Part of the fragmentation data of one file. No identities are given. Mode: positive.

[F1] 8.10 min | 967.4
(967.4 999)

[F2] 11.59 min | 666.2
(194.9 177)
(325.0 151)
(338.8 43)
(356.1 68)
(356.9 999)
(518.2 99)
(518.9 519)

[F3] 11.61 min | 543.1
(381.2 999)

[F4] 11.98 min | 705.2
(362.3 21)
(363.1 48)
(381.1 107)
(525.1 253)
(533.2 70)
(543.1 999)

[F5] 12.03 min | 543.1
(363.1 263)
(371.4 43)
(381.1 999)

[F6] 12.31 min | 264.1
(174.0 29)
(200.1 107)
(218.1 34)
(228.0 219)
(246.0 999)

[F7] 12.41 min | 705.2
(543.1 999)

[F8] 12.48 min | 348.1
(118.9 43)
(135.9 999)

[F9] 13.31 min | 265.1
(118.9 877)
(136.0 999)
(248.0 99)

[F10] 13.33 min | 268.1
(135.9 999)

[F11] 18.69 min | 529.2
(265.0 999)

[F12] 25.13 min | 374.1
(123.9 67)
(180.1 66)
(198.0 999)

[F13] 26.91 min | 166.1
(119.9 999)
(149.0 44)

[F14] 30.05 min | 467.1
(315.0 92)
(329.0 122)
(353.1 23)
(385.2 26)
(413.1 23)
(431.0 129)
(449.0 999)

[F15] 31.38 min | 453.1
(139.0 27)
(273.1 150)
(283.1 75)
(291.0 999)
(301.0 683)
(315.2 25)
(333.1 25)
(399.0 25)
(417.2 108)
(435.1 109)

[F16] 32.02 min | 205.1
(188.0 999)

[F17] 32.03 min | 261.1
(85.9 226)
(132.0 999)
(198.1 49)
(243.1 50)
(244.1 231)

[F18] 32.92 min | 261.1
(85.9 232)
(131.9 999)
(198.1 57)
(243.0 49)
(244.1 266)

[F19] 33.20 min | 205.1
(188.0 999)

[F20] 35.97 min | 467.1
(347.1 26)
(431.2 145)
(449.1 999)

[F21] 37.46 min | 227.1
(84.9 88)
(167.0 48)
(191.0 435)
(209.0 999)

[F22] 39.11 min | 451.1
(313.2 20)
(331.1 24)
(397.0 25)
(415.1 163)
(433.1 999)

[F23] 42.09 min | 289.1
(152.9 383)
(195.0 69)
(243.0 321)
(253.0 80)
(271.0 999)

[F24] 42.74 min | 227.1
(84.9 90)
(145.1 26)
(162.9 22)
(167.0 52)
(191.0 394)
(209.1 999)

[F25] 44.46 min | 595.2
(287.1 879)
(288.0 999)
(313.2 42)
(415.1 100)
(416.2 59)
(433.2 106)
(434.1 82)
(449.0 175)
(450.0 295)
(578.1 42)

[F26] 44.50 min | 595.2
(287.1 999)
(288.1 724)
(313.1 29)
(397.1 25)
(415.2 95)
(433.0 96)
(434.1 56)
(449.1 193)
(450.0 209)
(577.2 54)

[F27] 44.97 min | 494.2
(184.9 48)
(191.0 71)
(203.0 293)
(229.0 143)
(247.0 40)
(313.2 41)
(347.1 999)
(365.1 85)
(376.1 76)
(476.2 85)

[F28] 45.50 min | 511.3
(267.2 68)
(285.1 163)
(295.2 34)
(303.2 21)
(313.1 256)
(331.1 999)
(349.1 410)
(475.2 31)
(493.2 225)

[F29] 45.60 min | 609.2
(301.0 129)
(463.0 999)

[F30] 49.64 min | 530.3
(259.2 83)
(271.2 26)
(315.1 49)
(333.1 163)
(351.2 336)
(421.1 22)
(494.3 30)
(495.2 23)
(511.9 35)
(513.2 999)

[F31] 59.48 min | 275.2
(133.1 302)
(145.0 223)
(147.0 322)
(159.0 342)
(161.1 168)
(173.1 262)
(229.1 181)
(239.1 371)
(247.2 256)
(257.2 999)

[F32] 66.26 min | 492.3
(264.2 47)
(269.2 73)
(277.3 46)
(351.2 394)
(374.3 41)
(392.2 180)
(431.1 575)
(449.1 55)
(456.4 28)
(474.2 999)

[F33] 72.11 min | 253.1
(129.0 20)
(130.0 17)
(150.9 170)
(152.0 152)
(183.1 22)
(197.9 15)
(226.1 15)
(236.1 22)
(239.1 41)
(253.1 999)

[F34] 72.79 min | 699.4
(347.2 26)
(537.3 999)
(538.4 224)

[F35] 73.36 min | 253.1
(129.0 114)
(151.0 999)
(151.9 96)
(167.1 47)
(185.0 34)
(194.1 48)
(225.2 75)
(235.1 195)
(238.1 163)
(253.1 949)

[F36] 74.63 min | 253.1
(129.0 102)
(150.9 990)
(151.9 57)
(176.3 61)
(210.9 83)
(217.1 124)
(225.2 161)
(235.2 710)
(238.0 212)
(253.1 999)

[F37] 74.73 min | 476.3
(335.2 999)
(458.2 42)

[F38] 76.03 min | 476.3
(243.1 22)
(261.3 43)
(304.3 21)
(335.2 778)
(415.2 91)
(458.2 999)

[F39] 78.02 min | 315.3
(183.0 43)
(185.1 24)
(279.2 208)
(297.2 999)

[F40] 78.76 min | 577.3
(243.3 128)
(261.3 108)
(299.1 35)
(317.3 191)
(335.2 999)
(415.3 110)
(423.3 38)
(559.2 625)

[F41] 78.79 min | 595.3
(243.2 33)
(261.1 31)
(317.3 55)
(335.2 999)
(559.3 69)
(577.1 219)

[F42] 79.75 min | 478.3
(337.2 999)
(460.2 43)

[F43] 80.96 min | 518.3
(184.0 999)
(500.4 595)

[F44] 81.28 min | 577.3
(243.2 135)
(261.2 132)
(299.2 33)
(317.3 222)
(335.3 999)
(415.2 93)
(423.2 30)
(531.0 49)
(559.2 650)

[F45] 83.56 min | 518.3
(184.0 411)
(185.0 30)
(500.4 999)
(501.3 468)

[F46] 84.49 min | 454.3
(313.2 999)
(436.2 44)

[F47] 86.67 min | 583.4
(209.1 39)
(221.2 106)
(364.3 38)
(377.4 49)
(385.4 27)
(399.4 39)
(425.4 69)
(477.3 34)
(491.4 999)
(565.4 202)

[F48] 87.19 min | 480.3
(339.3 999)
(462.2 44)

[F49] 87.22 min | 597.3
(335.1 40)
(337.3 999)
(561.2 114)
(578.5 39)
(579.2 202)

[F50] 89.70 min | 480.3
(339.3 689)
(419.2 82)
(462.2 999)

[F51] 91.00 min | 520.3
(184.0 999)
(502.4 580)

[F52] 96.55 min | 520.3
(184.0 306)
(502.4 999)

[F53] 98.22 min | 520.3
(184.0 294)
(502.3 999)

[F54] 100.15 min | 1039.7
(502.3 373)
(520.4 999)
(534.3 75)
(623.2 85)

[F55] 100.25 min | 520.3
(184.0 292)
(502.4 999)

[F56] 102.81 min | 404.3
(120.0 237)
(165.9 999)
(358.2 51)
(386.3 93)

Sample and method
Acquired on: LTQ-FT
